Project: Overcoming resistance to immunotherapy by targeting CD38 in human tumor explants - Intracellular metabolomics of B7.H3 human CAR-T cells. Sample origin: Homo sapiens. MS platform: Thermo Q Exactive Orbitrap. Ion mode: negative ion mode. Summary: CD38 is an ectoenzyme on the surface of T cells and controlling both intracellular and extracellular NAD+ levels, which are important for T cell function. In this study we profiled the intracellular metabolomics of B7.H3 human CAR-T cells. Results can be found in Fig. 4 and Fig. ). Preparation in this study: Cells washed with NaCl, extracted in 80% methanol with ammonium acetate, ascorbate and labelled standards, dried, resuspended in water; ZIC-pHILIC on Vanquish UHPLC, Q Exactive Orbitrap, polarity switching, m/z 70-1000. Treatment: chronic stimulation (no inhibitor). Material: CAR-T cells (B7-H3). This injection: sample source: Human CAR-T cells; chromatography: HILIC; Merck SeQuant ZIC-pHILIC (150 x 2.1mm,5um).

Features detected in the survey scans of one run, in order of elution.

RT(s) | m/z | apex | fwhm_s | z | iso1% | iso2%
587 | 248.077 | 2.9e5 | 23 | - | - | -
587 | 262.056 | 2.5e5 | 20 | - | - | -
587 | 505.012 | 1.7e5 | 21 | - | - | -
587 | 165.066 | 1.6e5 | 17 | - | - | -
589 | 391.088 | 7.6e5 | 23 | 1 | 19 | -
589 | 321.046 | 7.5e5 | 19 | 1 | 12 | -
589 | 215.019 | 5.2e5 | 25 | - | - | -
589 | 405.067 | 4.2e5 | 25 | - | - | -
589 | 249.061 | 3.2e5 | 14 | - | - | -
589 | 266.998 | 3.0e5 | 14 | - | - | -
589 | 349.077 | 3.0e5 | 24 | - | - | -
589 | 198.040 | 2.0e5 | 34 | - | - | -
589 | 223.072 | 2.0e5 | 12 | - | - | -
589 | 140.035 | 1.7e5 | 19 | - | - | -
590 | 333.046 | 5.8e5 | 17 | 1 | 16 | -
590 | 383.083 | 5.1e5 | 8 | - | - | -
590 | 205.035 | 3.9e5 | 14 | - | - | -
590 | 397.114 | 2.4e5 | 9 | - | - | -
590 | 360.055 | 2.0e5 | 12 | - | - | -
590 | 186.025 | 1.8e5 | 12 | - | - | -
590 | 174.012 | 1.7e5 | 47 | - | - | -
591 | 305.051 | 9.2e5 | 45 | 1 | 12 | -
591 | 159.029 | 4.5e5 | 15 | - | - | -
591 | 151.056 | 3.7e5 | 12 | - | - | -
591 | 293.098 | 3.5e5 | 28 | - | - | -
591 | 228.051 | 3.0e5 | 14 | - | - | -
591 | 338.073 | 2.6e5 | 17 | - | - | -
591 | 125.900 | 2.0e5 | 30 | - | - | -
591 | 264.982 | 1.6e5 | 28 | - | - | -
591 | 179.046 | 1.5e5 | 36 | - | - | -
591 | 95.962 | 1.4e5 | 12 | - | - | -
592 | 409.098 | 1.0e6 | 17 | 1 | 17 | -
592 | 134.049 | 9.5e5 | 8 | - | - | -
592 | 337.062 | 8.0e5 | 9 | - | - | -
592 | 329.111 | 7.9e5 | 9 | - | - | -
592 | 290.051 | 7.6e5 | 10 | 1 | 15 | -
592 | 78.959 | 5.8e5 | 23 | - | - | -
592 | 265.056 | 5.7e5 | 22 | - | - | -
592 | 351.093 | 5.1e5 | 13 | - | - | -
592 | 154.027 | 5.1e5 | 13 | - | - | -
592 | 321.094 | 5.0e5 | 9 | - | - | -
592 | 147.043 | 5.0e5 | 9 | - | - | -
592 | 184.001 | 4.7e5 | 12 | - | - | -
592 | 130.087 | 3.7e5 | 99 | - | - | -
592 | 231.014 | 3.6e5 | 16 | - | - | -
592 | 151.051 | 3.5e5 | 25 | - | - | -
592 | 292.067 | 3.4e5 | 16 | - | - | -
592 | 208.020 | 3.0e5 | 16 | - | - | -
592 | 250.019 | 3.0e5 | 13 | - | - | -
592 | 331.055 | 2.5e5 | 8 | - | - | -
592 | 498.147 | 2.5e5 | 7 | - | - | -
592 | 232.046 | 2.0e5 | 28 | - | - | -
592 | 343.076 | 1.8e5 | 10 | - | - | -
592 | 200.056 | 1.8e5 | 21 | - | - | -
592 | 369.046 | 1.8e5 | 37 | - | - | -
592 | 276.043 | 1.8e5 | 27 | - | - | -
592 | 520.127 | 1.8e5 | 8 | - | - | -
592 | 164.028 | 1.7e5 | 22 | - | - | -
592 | 207.050 | 1.7e5 | 13 | - | - | -
592 | 172.061 | 1.5e5 | 8 | - | - | -
592 | 112.040 | 1.5e5 | 24 | - | - | -
592 | 395.082 | 1.5e5 | 24 | - | - | -
593 | 130.051 | 1.3e6 | 10 | - | - | -
593 | 107.066 | 6.7e5 | 10 | - | - | -
593 | 122.985 | 5.2e5 | 12 | - | - | -
593 | 168.043 | 4.6e5 | 10 | - | - | -
593 | 181.061 | 4.5e5 | 16 | - | - | -
593 | 211.072 | 3.5e5 | 10 | - | - | -
593 | 156.030 | 2.7e5 | 10 | - | - | -
593 | 187.024 | 2.6e5 | 53 | - | - | -
593 | 320.011 | 2.6e5 | 14 | - | - | -
593 | 218.066 | 2.4e5 | 12 | - | - | -
593 | 230.066 | 2.3e5 | 30 | - | - | -
593 | 276.072 | 2.3e5 | 35 | - | - | -
593 | 163.051 | 1.9e5 | 17 | - | - | -
593 | 142.014 | 1.7e5 | 39 | - | - | -
594 | 216.051 | 5.4e5 | 15 | - | - | -
594 | 159.041 | 4.7e5 | 22 | - | - | -
594 | 146.093 | 2.6e5 | 9 | - | - | -
594 | 309.093 | 1.9e5 | 10 | - | - | -
595 | 275.040 | 1.4e6 | 28 | - | - | -
595 | 162.040 | 4.9e5 | 29 | - | - | -
595 | 353.036 | 2.7e5 | 14 | - | - | -
595 | 221.061 | 2.4e5 | 9 | - | - | -
595 | 225.051 | 2.3e5 | 15 | - | - | -
595 | 182.009 | 1.8e5 | 14 | - | - | -
595 | 331.066 | 1.7e5 | 20 | - | - | -
595 | 397.988 | 1.5e5 | 9 | - | - | -
595 | 257.041 | 1.4e5 | 16 | - | - | -
597 | 189.040 | 6.7e5 | 13 | - | - | -
597 | 274.056 | 4.8e5 | 21 | - | - | -
597 | 271.056 | 4.2e5 | 13 | - | - | -
597 | 230.078 | 3.3e5 | 14 | - | - | -
597 | 123.056 | 2.5e5 | 29 | - | - | -
597 | 248.049 | 2.0e5 | 24 | - | - | -
597 | 375.030 | 1.5e5 | 8 | - | - | -
598 | 301.065 | 5.2e5 | 7 | - | - | -
598 | 480.183 | 3.4e5 | 12 | - | - | -
598 | 273.072 | 3.3e5 | 29 | - | - | -
598 | 300.048 | 3.0e5 | 13 | - | - | -
598 | 288.949 | 2.3e5 | 32 | - | - | -
598 | 170.996 | 1.9e5 | 37 | - | - | -
598 | 267.071 | 1.8e5 | 13 | - | - | -
598 | 342.960 | 1.7e5 | 22 | - | - | -
599 | 558.064 | 1.1e6 | 13 | 1 | 15 | -
599 | 327.046 | 9.1e5 | 16 | - | - | -
599 | 289.056 | 1.6e5 | 36 | - | - | -
600 | 334.125 | 2.8e5 | 12 | - | - | -
600 | 194.004 | 1.6e5 | 8 | - | - | -
601 | 287.049 | 5.6e5 | 7 | - | - | -
601 | 292.059 | 3.8e5 | 7 | - | - | -
601 | 136.037 | 3.2e5 | 10 | - | - | -
601 | 159.022 | 3.2e5 | 10 | - | - | -
601 | 194.905 | 2.2e5 | 20 | - | - | -
601 | 119.017 | 1.7e5 | 9 | - | - | -
602 | 154.012 | 8.1e5 | 9 | - | - | -
602 | 88.040 | 6.1e5 | 13 | - | - | -
602 | 188.067 | 3.6e5 | 16 | - | - | -
602 | 92.047 | 2.1e5 | 10 | - | - | -
602 | 334.077 | 2.0e5 | 17 | - | - | -
604 | 212.020 | 5.0e5 | 13 | - | - | -
604 | 335.061 | 3.6e5 | 15 | - | - | -
604 | 459.007 | 3.2e5 | 20 | - | - | -
604 | 304.043 | 3.2e5 | 7 | - | - | -
604 | 193.061 | 3.0e5 | 12 | - | - | -
604 | 326.025 | 2.5e5 | 8 | - | - | -
604 | 213.001 | 1.8e5 | 10 | - | - | -
604 | 387.056 | 1.7e5 | 41 | - | - | -
605 | 326.960 | 4.9e5 | 9 | - | - | -
605 | 118.051 | 2.9e5 | 14 | - | - | -
605 | 477.068 | 2.9e5 | 13 | - | - | -
605 | 317.027 | 2.8e5 | 9 | - | - | -
605 | 386.978 | 2.5e5 | 7 | - | - | -
605 | 324.085 | 2.5e5 | 8 | - | - | -
605 | 274.979 | 2.4e5 | 10 | - | - | -
605 | 272.040 | 2.2e5 | 28 | - | - | -
605 | 433.079 | 1.5e5 | 25 | - | - | -
606 | 248.983 | 8.2e5 | 10 | - | - | -
606 | 343.020 | 6.1e5 | 7 | - | - | -
606 | 212.962 | 3.6e5 | 9 | - | - | -
606 | 344.055 | 3.2e5 | 10 | - | - | -
606 | 466.001 | 3.1e5 | 13 | - | - | -
606 | 333.074 | 2.7e5 | 12 | - | - | -
606 | 335.090 | 2.6e5 | 12 | - | - | -
606 | 365.001 | 2.4e5 | 7 | - | - | -
606 | 332.038 | 2.2e5 | 7 | - | - | -
606 | 461.073 | 1.9e5 | 34 | - | - | -
606 | 371.019 | 1.8e5 | 6 | - | - | -
607 | 363.072 | 9.7e5 | 21 | - | - | -
607 | 336.069 | 9.6e5 | 8 | - | - | -
607 | 192.988 | 5.5e5 | 9 | - | - | -
607 | 102.019 | 4.0e5 | 27 | - | - | -
607 | 283.066 | 3.7e5 | 19 | - | - | -
607 | 144.006 | 3.7e5 | 34 | - | - | -
607 | 243.025 | 3.5e5 | 15 | - | - | -
607 | 381.030 | 3.4e5 | 20 | - | - | -
607 | 448.003 | 3.4e5 | 12 | - | - | -
607 | 319.030 | 2.6e5 | 15 | - | - | -
607 | 306.063 | 2.5e5 | 12 | - | - | -
607 | 181.014 | 2.3e5 | 21 | - | - | -
607 | 380.034 | 1.8e5 | 15 | - | - | -
607 | 308.079 | 1.6e5 | 13 | - | - | -
607 | 352.069 | 1.6e5 | 13 | - | - | -
607 | 453.087 | 1.4e5 | 56 | - | - | -
608 | 436.081 | 1.3e6 | 14 | 1 | 24 | -
608 | 259.056 | 8.6e5 | 10 | 1 | 11 | -
608 | 247.093 | 8.0e5 | 13 | 1 | 13 | -
608 | 358.051 | 6.8e5 | 9 | - | - | -
608 | 271.104 | 6.4e5 | 13 | - | - | -
608 | 395.063 | 6.1e5 | 16 | 1 | 15 | -
608 | 346.055 | 5.5e5 | 14 | - | - | -
608 | 350.053 | 3.1e5 | 12 | - | - | -
608 | 289.020 | 2.9e5 | 15 | - | - | -
608 | 282.993 | 1.9e5 | 37 | - | - | -
608 | 210.972 | 1.8e5 | 36 | - | - | -
608 | 447.990 | 1.6e5 | 12 | - | - | -
609 | 199.024 | 5.6e5 | 21 | - | - | -
609 | 291.083 | 5.3e5 | 14 | - | - | -
609 | 291.035 | 3.0e5 | 31 | - | - | -
609 | 169.014 | 2.1e5 | 56 | - | - | -
609 | 450.105 | 2.0e5 | 12 | - | - | -
611 | 487.099 | 1.2e6 | 12 | 1 | 18 | -
611 | 302.051 | 7.9e5 | 20 | 1 | 15 | -
611 | 127.999 | 6.6e5 | 51 | - | - | -
611 | 338.090 | 2.4e5 | 16 | - | - | -
611 | 423.984 | 1.9e5 | 15 | - | - | -
611 | 178.035 | 1.8e5 | 37 | - | - | -
611 | 433.062 | 1.8e5 | 16 | - | - | -
611 | 442.120 | 1.6e5 | 8 | - | - | -
611 | 317.050 | 1.6e5 | 50 | - | - | -
611 | 613.070 | 1.6e5 | 15 | - | - | -
612 | 256.046 | 1.0e6 | 12 | - | - | -
612 | 338.021 | 6.5e5 | 10 | - | - | -
612 | 428.026 | 6.1e5 | 13 | - | - | -
612 | 345.011 | 3.9e5 | 16 | - | - | -
612 | 273.037 | 3.8e5 | 10 | - | - | -
612 | 164.049 | 3.6e5 | 9 | - | - | -
612 | 166.998 | 2.5e5 | 10 | - | - | -
612 | 415.998 | 1.8e5 | 12 | - | - | -
612 | 164.047 | 1.5e5 | 13 | - | - | -
